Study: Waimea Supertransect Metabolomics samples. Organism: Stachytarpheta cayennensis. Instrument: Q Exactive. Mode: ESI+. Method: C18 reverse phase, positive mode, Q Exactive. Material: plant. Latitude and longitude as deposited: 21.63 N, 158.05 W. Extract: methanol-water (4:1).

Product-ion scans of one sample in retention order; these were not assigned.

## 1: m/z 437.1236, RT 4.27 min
197.0207 -> 5
198.0289 -> 10
199.0363 -> 12
229.0469 -> 17
231.0624 -> 24
333.1099 -> 5
361.1042 -> 25
373.0683 -> 7
377.0993 -> 8
387.0846 -> 5
405.0945 -> 21
409.1253 -> 29
419.1096 -> 27
437.1207 -> 100

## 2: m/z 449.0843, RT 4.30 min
147.0443 -> 5
175.0391 -> 16
176.0423 -> 14
193.0494 -> 18
194.0529 -> 17
207.0651 -> 51
208.0686 -> 48
229.0466 -> 23
243.0262 -> 100
304.0690 -> 6
336.0948 -> 6
364.0890 -> 13
405.0947 -> 24
449.0855 -> 5

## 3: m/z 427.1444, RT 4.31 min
105.0703 -> 7
133.0648 -> 16
161.0236 -> 6
161.0596 -> 100
189.0181 -> 6
189.0545 -> 18
193.0498 -> 5
193.0858 -> 9
207.0287 -> 10
207.0648 -> 15
221.0479 -> 9
221.0806 -> 73
251.1063 -> 4
427.1411 -> 5

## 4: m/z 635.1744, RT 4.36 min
189.0549 -> 19
191.0706 -> 18
193.0502 -> 16
205.0494 -> 17
206.0570 -> 28
207.0652 -> 35
229.0470 -> 76
245.0413 -> 13
391.1153 -> 10
422.1317 -> 10
435.1052 -> 74
466.1232 -> 100
603.1465 -> 9
635.1692 -> 30

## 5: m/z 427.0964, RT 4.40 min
133.0285 -> 8
161.0233 -> 46
161.0597 -> 16
175.0391 -> 8
189.0182 -> 77
193.0496 -> 19
207.0288 -> 100
207.0632 -> 14
221.0444 -> 81
221.0778 -> 13
317.0443 -> 9
323.0914 -> 11
351.0860 -> 9
377.0650 -> 15

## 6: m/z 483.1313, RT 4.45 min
229.0472 -> 10
231.0628 -> 13
245.0421 -> 8
246.0501 -> 9
257.0417 -> 6
260.0653 -> 8
261.0742 -> 4
377.1360 -> 5
407.1100 -> 6
419.0711 -> 6
433.0883 -> 4
439.1369 -> 15
451.0999 -> 100
483.1267 -> 87

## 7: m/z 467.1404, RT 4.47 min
175.0730 -> 21
197.0204 -> 4
199.0364 -> 12
203.0678 -> 100
229.0471 -> 26
231.0270 -> 16
231.0624 -> 32
235.0950 -> 5
245.0784 -> 8
259.0577 -> 19
261.0732 -> 33
263.0888 -> 97
423.1459 -> 8
435.1061 -> 15

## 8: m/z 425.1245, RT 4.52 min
90.9772 -> 12
203.0679 -> 10
205.0494 -> 26
217.0482 -> 14
218.0548 -> 7
220.9344 -> 10
221.0441 -> 15
245.0424 -> 11
288.9215 -> 8
333.0380 -> 12
361.0314 -> 7
381.1328 -> 23
393.0974 -> 7
425.1211 -> 100

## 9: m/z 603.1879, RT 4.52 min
159.0439 -> 28
177.0554 -> 10
189.0544 -> 100
191.0701 -> 76
205.0488 -> 9
207.0645 -> 6
275.0667 -> 7
311.9607 -> 6
347.0892 -> 8
363.0874 -> 10
365.1012 -> 8
403.3925 -> 7
406.1017 -> 12
603.1797 -> 25

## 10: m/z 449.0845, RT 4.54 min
175.0390 -> 3
193.0498 -> 2
194.0528 -> 2
207.0651 -> 10
208.0685 -> 8
229.0467 -> 4
243.0263 -> 100
405.0943 -> 41
449.0838 -> 23

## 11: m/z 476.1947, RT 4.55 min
147.0444 -> 10
165.0545 -> 4
175.0388 -> 30
193.0497 -> 27
205.0493 -> 21
207.0652 -> 100
222.0522 -> 4
223.0613 -> 5
229.0469 -> 45
317.0438 -> 4
349.0700 -> 6
377.0652 -> 5
395.0755 -> 5
435.1043 -> 35

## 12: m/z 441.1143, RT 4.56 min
131.0495 -> 33
147.0442 -> 26
175.0393 -> 60
179.0708 -> 20
193.0497 -> 100
203.0338 -> 36
203.0674 -> 41
207.0654 -> 87
235.0598 -> 76
321.0751 -> 36
349.0697 -> 34
377.0631 -> 34
409.0895 -> 51
441.1151 -> 40

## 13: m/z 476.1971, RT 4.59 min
147.0439 -> 7
165.0545 -> 3
175.0390 -> 24
193.0496 -> 24
205.0495 -> 3
207.0653 -> 100
285.0390 -> 3
349.0704 -> 2
363.0867 -> 3
367.0809 -> 3
377.0652 -> 5
381.0958 -> 2
399.1061 -> 2
409.0927 -> 3

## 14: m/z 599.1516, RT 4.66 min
189.0549 -> 21
190.0624 -> 25
203.0709 -> 11
205.0501 -> 7
242.2607 -> 5
289.2171 -> 5
329.0462 -> 6
330.0490 -> 7
333.0753 -> 7
361.0704 -> 11
362.0800 -> 10
393.0945 -> 100
394.1026 -> 15
555.1609 -> 7

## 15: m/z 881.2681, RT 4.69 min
175.0395 -> 8
177.0549 -> 9
193.0503 -> 6
207.0653 -> 43
208.0690 -> 14
209.0811 -> 8
229.0470 -> 100
245.0787 -> 19
391.1145 -> 24
423.1406 -> 7
437.1216 -> 14
451.1368 -> 18
469.0992 -> 6
469.1457 -> 25

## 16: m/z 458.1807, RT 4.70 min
81.0704 -> 4
115.0867 -> 3
147.0442 -> 5
175.0388 -> 14
193.0498 -> 10
207.0652 -> 35
221.0957 -> 9
231.0626 -> 3
232.0660 -> 3
249.0907 -> 7
250.0774 -> 3
277.0856 -> 9
309.1119 -> 65
337.1067 -> 100

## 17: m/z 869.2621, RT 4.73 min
199.0368 -> 30
203.0689 -> 7
213.0525 -> 5
229.0470 -> 54
231.0628 -> 100
231.0851 -> 6
247.0583 -> 7
249.0732 -> 78
279.8102 -> 3
391.1157 -> 13
435.1067 -> 5
457.1461 -> 30
684.1329 -> 4
843.2158 -> 3

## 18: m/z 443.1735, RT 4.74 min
173.0237 -> 3
177.0545 -> 6
189.0549 -> 3
191.0345 -> 3
191.0703 -> 4
199.0366 -> 9
205.0497 -> 26
231.0630 -> 19
235.0941 -> 100
319.0599 -> 3
361.0725 -> 3
379.0814 -> 4
393.0611 -> 4
443.1685 -> 68

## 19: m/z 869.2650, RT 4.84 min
114.0804 -> 6
199.0371 -> 20
229.0474 -> 21
231.0630 -> 100
249.0728 -> 52
391.1165 -> 10
396.8051 -> 7
457.1437 -> 9

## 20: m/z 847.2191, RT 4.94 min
169.1601 -> 2
181.7948 -> 2
191.0706 -> 3
213.8846 -> 2
226.8119 -> 2
229.0473 -> 10
231.0620 -> 2
391.1158 -> 24
435.1052 -> 100

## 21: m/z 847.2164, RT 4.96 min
126.1045 -> 2
128.0092 -> 3
157.0995 -> 2
175.0397 -> 3
191.0700 -> 2
201.1382 -> 3
229.0472 -> 51
391.1150 -> 100
435.1046 -> 28
476.4628 -> 3
711.5359 -> 3

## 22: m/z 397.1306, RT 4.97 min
159.0441 -> 30
175.0389 -> 11
189.0546 -> 37
191.0702 -> 100
193.0494 -> 7
207.0650 -> 12
249.0912 -> 8
277.0857 -> 15
305.0804 -> 16
333.0752 -> 9
337.1068 -> 15
347.0909 -> 9
365.1020 -> 19
397.1281 -> 7

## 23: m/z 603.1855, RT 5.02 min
159.0441 -> 17
177.0544 -> 6
189.0539 -> 4
191.0703 -> 100
192.0782 -> 12
207.0650 -> 5
277.0855 -> 6
287.0715 -> 3
289.0860 -> 4
305.0804 -> 9
333.0756 -> 6
337.1065 -> 11
347.0916 -> 6
365.1022 -> 14

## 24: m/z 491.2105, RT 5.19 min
105.0702 -> 2
147.0439 -> 8
148.0478 -> 4
165.0549 -> 4
175.0391 -> 27
176.0425 -> 16
179.0708 -> 2
193.0498 -> 26
194.0529 -> 16
207.0653 -> 100
208.0687 -> 77
364.0901 -> 4

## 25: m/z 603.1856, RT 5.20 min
159.0441 -> 19
175.0390 -> 11
191.0703 -> 100
192.0783 -> 15
193.0495 -> 10
207.0652 -> 22
277.0872 -> 8
289.0847 -> 9
305.0806 -> 15
333.0752 -> 10
337.1060 -> 21
347.0905 -> 9
365.1018 -> 48
397.1277 -> 9

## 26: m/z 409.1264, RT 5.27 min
145.0626 -> 26
197.0215 -> 9
198.0290 -> 6
202.0599 -> 21
203.0679 -> 91
204.0758 -> 41
205.0838 -> 14
229.0468 -> 27
304.1073 -> 9
348.0973 -> 17
353.1377 -> 6
363.1201 -> 23
381.1318 -> 7
409.1261 -> 100

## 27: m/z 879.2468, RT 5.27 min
160.0713 -> 2
213.0522 -> 13
217.0834 -> 29
229.0469 -> 18
245.0785 -> 100
391.1195 -> 3
408.9215 -> 2
435.1059 -> 7
451.1386 -> 4
467.1317 -> 26

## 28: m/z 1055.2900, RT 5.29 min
199.0367 -> 24
203.0679 -> 10
213.0533 -> 4
229.0468 -> 44
231.0627 -> 100
435.1028 -> 3
437.1201 -> 28

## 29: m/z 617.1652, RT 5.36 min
173.0234 -> 9
175.0389 -> 6
191.0340 -> 12
205.0495 -> 100
206.0573 -> 13
207.0652 -> 35
291.0654 -> 5
307.0965 -> 5
319.0599 -> 11
335.0912 -> 48
347.0550 -> 9
351.0856 -> 6
361.0704 -> 6
379.0811 -> 18

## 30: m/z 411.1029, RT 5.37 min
159.0442 -> 31
173.0234 -> 10
189.0547 -> 56
191.0341 -> 15
191.0703 -> 100
205.0496 -> 77
206.0575 -> 29
207.0640 -> 8
219.0649 -> 10
291.0649 -> 10
319.0603 -> 12
335.0900 -> 8
347.0548 -> 9
379.0817 -> 10

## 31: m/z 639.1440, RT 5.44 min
177.0559 -> 4
191.0708 -> 5
207.0657 -> 6
227.0312 -> 49
228.0392 -> 80
229.0471 -> 100
247.0569 -> 3
366.1075 -> 7
390.1075 -> 8
433.0889 -> 18
434.0957 -> 3
595.1536 -> 4
598.1769 -> 4
639.1491 -> 15

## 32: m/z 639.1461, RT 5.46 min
149.0601 -> 11
177.0562 -> 7
191.0698 -> 10
207.0656 -> 12
208.0677 -> 7
227.0316 -> 47
228.0396 -> 75
229.0472 -> 100
365.1047 -> 7
366.1048 -> 10
390.1074 -> 57
433.0881 -> 26
434.0986 -> 25
639.1448 -> 39

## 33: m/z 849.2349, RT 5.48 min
108.9268 -> 6
199.0376 -> 7
229.0468 -> 84
230.0540 -> 38
231.0260 -> 6
231.0628 -> 41
349.1042 -> 6
390.7715 -> 6
391.1160 -> 13
435.1044 -> 100
436.1128 -> 26
437.1195 -> 38
641.1576 -> 46
795.6990 -> 6

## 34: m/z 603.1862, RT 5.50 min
159.0441 -> 30
175.0396 -> 3
189.0547 -> 21
191.0703 -> 100
207.0645 -> 4
259.0764 -> 4
287.0700 -> 3
289.0852 -> 4
303.0662 -> 3
305.0802 -> 4
317.0809 -> 5
365.1020 -> 18
397.1284 -> 13
603.1843 -> 8

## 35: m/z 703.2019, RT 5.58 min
154.8290 -> 4
175.7915 -> 3
203.9460 -> 4
228.0401 -> 7
229.0471 -> 75
242.9239 -> 3
245.0422 -> 8
260.0655 -> 100
703.1976 -> 26

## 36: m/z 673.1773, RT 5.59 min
229.0472 -> 100
230.0549 -> 66
231.0268 -> 11
243.0276 -> 2
247.0573 -> 3
259.0558 -> 2
260.0652 -> 11
391.1140 -> 4
435.1051 -> 17
436.1127 -> 6
467.1310 -> 6
537.3035 -> 13

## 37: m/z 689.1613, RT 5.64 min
89.9035 -> 2
91.9471 -> 3
245.0205 -> 14
246.0291 -> 4
276.0390 -> 23
451.0779 -> 8
452.0870 -> 14
554.7723 -> 3
622.2715 -> 3
623.5952 -> 3
645.1702 -> 5
657.1330 -> 5
668.3062 -> 3
689.1609 -> 100

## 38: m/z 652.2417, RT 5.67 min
159.0440 -> 13
175.0386 -> 3
191.0702 -> 100
193.0498 -> 5
205.0504 -> 4
207.0649 -> 13

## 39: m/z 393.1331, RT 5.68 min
77.0242 -> 5
333.0738 -> 9
361.0707 -> 13
385.0119 -> 6
393.1334 -> 100

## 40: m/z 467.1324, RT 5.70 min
160.0201 -> 6
194.9352 -> 11
229.0456 -> 8
262.9233 -> 25
379.1520 -> 10
391.1188 -> 10
403.0752 -> 7
423.1422 -> 11
435.1035 -> 38
467.1320 -> 100

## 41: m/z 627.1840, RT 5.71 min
80.0079 -> 4
92.9544 -> 4
119.0096 -> 4
199.0365 -> 25
203.0672 -> 8
212.0802 -> 4
229.0472 -> 26
231.0625 -> 100
437.1212 -> 12

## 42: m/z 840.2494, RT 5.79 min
147.0443 -> 10
175.0390 -> 27
193.0495 -> 25
205.0496 -> 62
206.0574 -> 100
207.0651 -> 80
333.0751 -> 12
351.0876 -> 10
361.0712 -> 8
363.0864 -> 14
365.1033 -> 13
379.0812 -> 36
393.0959 -> 13
411.1076 -> 21

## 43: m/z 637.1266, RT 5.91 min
147.0442 -> 8
175.0398 -> 22
176.0275 -> 6
193.0502 -> 17
207.0653 -> 100
208.0690 -> 59
232.9498 -> 6
241.0482 -> 15
357.8143 -> 6
364.0888 -> 9
439.6741 -> 8
523.4086 -> 6
536.9155 -> 7
637.1324 -> 55

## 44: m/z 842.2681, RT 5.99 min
147.0441 -> 6
165.0550 -> 2
175.0391 -> 26
193.0495 -> 19
207.0652 -> 100
303.0643 -> 5
331.0618 -> 2
335.0906 -> 4
349.0724 -> 2
363.0869 -> 9
381.0974 -> 5
395.1128 -> 21

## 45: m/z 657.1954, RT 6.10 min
191.0698 -> 10
197.0212 -> 17
209.9945 -> 4
213.0527 -> 11
217.0843 -> 12
229.0468 -> 39
231.0631 -> 5
245.0785 -> 100
246.0854 -> 4
390.1077 -> 5
391.1139 -> 5
419.1087 -> 20
435.1043 -> 8
451.1369 -> 10

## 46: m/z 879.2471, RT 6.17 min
93.0665 -> 5
229.0471 -> 100
230.0551 -> 52
259.0577 -> 14
260.0657 -> 31
309.3846 -> 5
431.7039 -> 5
435.1061 -> 12
436.1124 -> 5
453.9619 -> 5
652.3672 -> 5
879.2437 -> 6

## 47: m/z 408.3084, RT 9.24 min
81.0191 -> 90
94.0267 -> 40
108.0424 -> 10
122.0579 -> 8
136.0733 -> 17
150.0885 -> 21
164.1045 -> 22
178.1199 -> 24
192.1360 -> 16
206.1515 -> 18
221.1749 -> 30
248.1619 -> 8
250.1775 -> 100
266.1727 -> 15

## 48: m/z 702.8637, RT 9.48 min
90.9771 -> 48
158.9640 -> 61
226.9514 -> 100
294.9392 -> 3
309.3710 -> 2
362.9262 -> 15
430.9138 -> 5

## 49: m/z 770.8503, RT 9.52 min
90.9771 -> 38
93.9964 -> 2
158.9640 -> 55
226.9515 -> 100
236.1486 -> 2
281.8953 -> 2
291.3045 -> 2
294.9415 -> 3
297.0796 -> 3
310.3696 -> 2
362.9257 -> 16
365.4038 -> 3
430.9151 -> 10

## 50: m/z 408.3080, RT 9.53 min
81.0191 -> 100
94.0268 -> 33
108.0425 -> 14
136.0731 -> 14
150.0892 -> 15
164.1047 -> 18
178.1201 -> 23
192.1354 -> 11
206.1517 -> 14
221.1754 -> 29
236.1631 -> 11
250.1777 -> 92
266.1728 -> 15
309.3769 -> 8

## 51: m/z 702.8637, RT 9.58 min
90.9771 -> 41
158.9640 -> 59
226.9514 -> 100
294.9389 -> 3
362.9264 -> 18
430.9129 -> 3

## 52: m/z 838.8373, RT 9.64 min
90.9771 -> 37
158.9641 -> 53
226.9514 -> 100
294.9388 -> 3
309.3682 -> 2
362.9254 -> 19
430.9117 -> 13

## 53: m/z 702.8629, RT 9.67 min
90.9771 -> 40
158.9641 -> 52
226.9514 -> 100
294.9378 -> 4
362.9262 -> 16
430.9154 -> 5

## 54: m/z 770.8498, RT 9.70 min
90.9771 -> 41
158.9640 -> 56
226.9513 -> 100
362.9261 -> 17
430.9146 -> 7

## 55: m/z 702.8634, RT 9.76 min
90.9772 -> 39
158.9641 -> 53
226.9515 -> 100
294.9383 -> 5
362.9264 -> 18
430.9167 -> 4

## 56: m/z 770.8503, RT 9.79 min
90.9772 -> 40
158.9641 -> 49
226.9514 -> 100
294.9406 -> 4
362.9264 -> 16
430.9141 -> 5

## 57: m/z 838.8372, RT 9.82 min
90.9772 -> 32
158.9641 -> 52
226.9514 -> 100
294.9394 -> 4
362.9263 -> 20
430.9137 -> 14

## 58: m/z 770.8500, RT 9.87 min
90.9771 -> 39
158.9640 -> 48
226.9513 -> 100
294.9397 -> 3
362.9261 -> 16
430.9146 -> 7

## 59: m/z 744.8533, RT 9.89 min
90.9770 -> 2
158.9639 -> 6
200.9523 -> 100
226.9522 -> 6
268.9617 -> 3
336.9270 -> 36
351.7365 -> 2
404.9129 -> 11
449.8080 -> 2
472.9053 -> 3
512.4086 -> 2

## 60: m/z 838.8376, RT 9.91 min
90.9771 -> 32
158.9641 -> 56
226.9514 -> 100
294.9389 -> 3
362.9264 -> 19
430.9146 -> 15

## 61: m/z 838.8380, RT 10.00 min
90.9772 -> 33
158.9641 -> 48
226.9514 -> 100
294.9401 -> 4
362.9260 -> 20
430.9134 -> 11

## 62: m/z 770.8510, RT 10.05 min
90.9772 -> 44
158.9641 -> 54
226.9514 -> 100
294.9391 -> 4
362.9260 -> 16
430.9130 -> 8

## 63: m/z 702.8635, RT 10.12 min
90.9772 -> 39
158.9640 -> 55
226.9514 -> 100
294.9394 -> 3
362.9260 -> 15
430.9134 -> 3

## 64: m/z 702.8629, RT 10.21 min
90.9772 -> 41
158.9641 -> 52
226.9514 -> 100
294.9384 -> 4
362.9261 -> 16
430.9116 -> 3

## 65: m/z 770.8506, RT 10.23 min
90.9772 -> 44
158.9641 -> 56
226.9514 -> 100
294.9394 -> 3
362.9263 -> 16
430.9143 -> 7

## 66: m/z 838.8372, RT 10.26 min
90.9772 -> 32
158.9642 -> 54
226.9515 -> 100
294.9396 -> 4
362.9261 -> 20
430.9144 -> 17

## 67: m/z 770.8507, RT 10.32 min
90.9771 -> 40
158.9641 -> 49
226.9514 -> 100
294.9396 -> 3
362.9259 -> 17
430.9136 -> 7

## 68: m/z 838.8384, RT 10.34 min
90.9772 -> 33
158.9641 -> 54
226.9514 -> 100
294.9399 -> 3
362.9265 -> 18
430.9143 -> 16
498.9028 -> 2

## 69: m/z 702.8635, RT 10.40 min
90.9772 -> 41
158.9641 -> 54
226.9515 -> 100
294.9380 -> 4
362.9261 -> 16
385.3287 -> 2
430.9152 -> 3

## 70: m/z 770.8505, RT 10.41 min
90.9772 -> 39
158.9641 -> 52
226.9515 -> 100
294.9387 -> 2
362.9261 -> 17
430.9131 -> 7

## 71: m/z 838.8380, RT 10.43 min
90.9772 -> 34
158.9641 -> 52
226.9514 -> 100
294.9403 -> 5
362.9260 -> 19
430.9139 -> 11

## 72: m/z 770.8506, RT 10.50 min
90.9772 -> 37
158.9641 -> 49
226.9514 -> 100
294.9391 -> 3
362.9261 -> 19
430.9135 -> 5

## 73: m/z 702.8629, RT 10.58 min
90.9771 -> 43
158.9640 -> 60
226.9514 -> 100
294.9385 -> 5
362.9264 -> 17
430.9123 -> 4

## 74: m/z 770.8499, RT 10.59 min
90.9771 -> 44
158.9641 -> 55
226.9514 -> 100
294.9395 -> 3
362.9261 -> 20
430.9143 -> 9

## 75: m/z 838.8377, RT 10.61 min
90.9771 -> 34
158.9641 -> 55
226.9513 -> 100
294.9397 -> 4
362.9257 -> 20
430.9133 -> 14

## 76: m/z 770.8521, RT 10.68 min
90.9772 -> 41
158.9641 -> 54
226.9515 -> 100
294.9398 -> 2
362.9260 -> 15
430.9139 -> 8

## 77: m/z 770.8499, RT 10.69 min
90.9772 -> 44
158.9641 -> 51
226.9515 -> 100
294.9390 -> 3
362.9270 -> 18
430.9129 -> 8

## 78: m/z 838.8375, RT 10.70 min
90.9771 -> 30
158.9641 -> 48
226.9513 -> 100
294.9390 -> 2
362.9264 -> 16
430.9125 -> 12

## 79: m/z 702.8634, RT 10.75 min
90.9772 -> 44
158.9641 -> 56
226.9515 -> 100
294.9397 -> 4
362.9263 -> 16
430.9109 -> 3

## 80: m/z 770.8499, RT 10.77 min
90.9772 -> 44
158.9641 -> 61
226.9514 -> 100
294.9406 -> 2
362.9252 -> 16
430.9131 -> 7

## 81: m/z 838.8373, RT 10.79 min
90.9772 -> 35
158.9641 -> 48
226.9515 -> 100
294.9398 -> 3
362.9272 -> 15
430.9138 -> 16

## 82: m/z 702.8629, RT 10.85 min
90.9772 -> 41
158.9641 -> 55
226.9515 -> 100
294.9391 -> 4
362.9265 -> 16
430.9122 -> 4

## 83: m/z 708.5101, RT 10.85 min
182.0835 -> 5
200.9517 -> 10
327.0776 -> 15
379.2786 -> 5
383.1406 -> 36
439.2035 -> 56
495.2660 -> 100
530.4772 -> 5
537.8621 -> 5
551.3278 -> 69
607.3917 -> 67
610.1851 -> 5
663.4514 -> 37

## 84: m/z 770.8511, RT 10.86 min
90.9771 -> 40
158.9641 -> 49
226.9513 -> 100
294.9383 -> 3
362.9256 -> 16
430.9141 -> 6

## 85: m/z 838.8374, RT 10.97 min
90.9772 -> 38
158.9641 -> 53
219.8435 -> 3
226.9514 -> 100
294.9378 -> 5
309.3200 -> 3
362.9253 -> 21
410.4476 -> 3
411.7019 -> 2
430.9127 -> 14
438.8358 -> 3
548.5772 -> 3
777.0448 -> 3
783.4914 -> 2

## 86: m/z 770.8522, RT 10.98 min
90.9772 -> 39
158.9641 -> 47
226.9514 -> 100
294.9397 -> 3
309.3408 -> 2
362.9265 -> 16
430.9142 -> 6

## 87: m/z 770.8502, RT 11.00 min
90.9772 -> 40
158.9642 -> 57
226.9514 -> 100
294.9413 -> 3
309.3145 -> 2
362.9265 -> 16
430.9153 -> 7
510.2567 -> 2
634.1306 -> 2

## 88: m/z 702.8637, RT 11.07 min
90.9772 -> 37
158.9641 -> 50
226.9514 -> 100
294.9402 -> 3
362.9258 -> 15
430.9144 -> 3

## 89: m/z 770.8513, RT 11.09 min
90.9772 -> 44
158.9641 -> 54
225.7810 -> 2
226.9515 -> 100
246.2276 -> 2
277.8262 -> 2
294.9384 -> 4
309.3778 -> 2
349.7111 -> 2
362.9257 -> 17
430.9139 -> 7
579.8544 -> 2
657.6917 -> 2

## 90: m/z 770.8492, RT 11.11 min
90.9772 -> 33
158.9641 -> 49
226.9515 -> 100
294.9381 -> 3
362.9258 -> 17
430.9136 -> 7
529.2577 -> 2

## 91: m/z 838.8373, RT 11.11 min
90.9772 -> 42
91.1106 -> 3
92.9492 -> 2
158.9640 -> 48
226.9514 -> 100
294.9390 -> 6
362.9269 -> 25
430.9135 -> 16
733.4424 -> 3
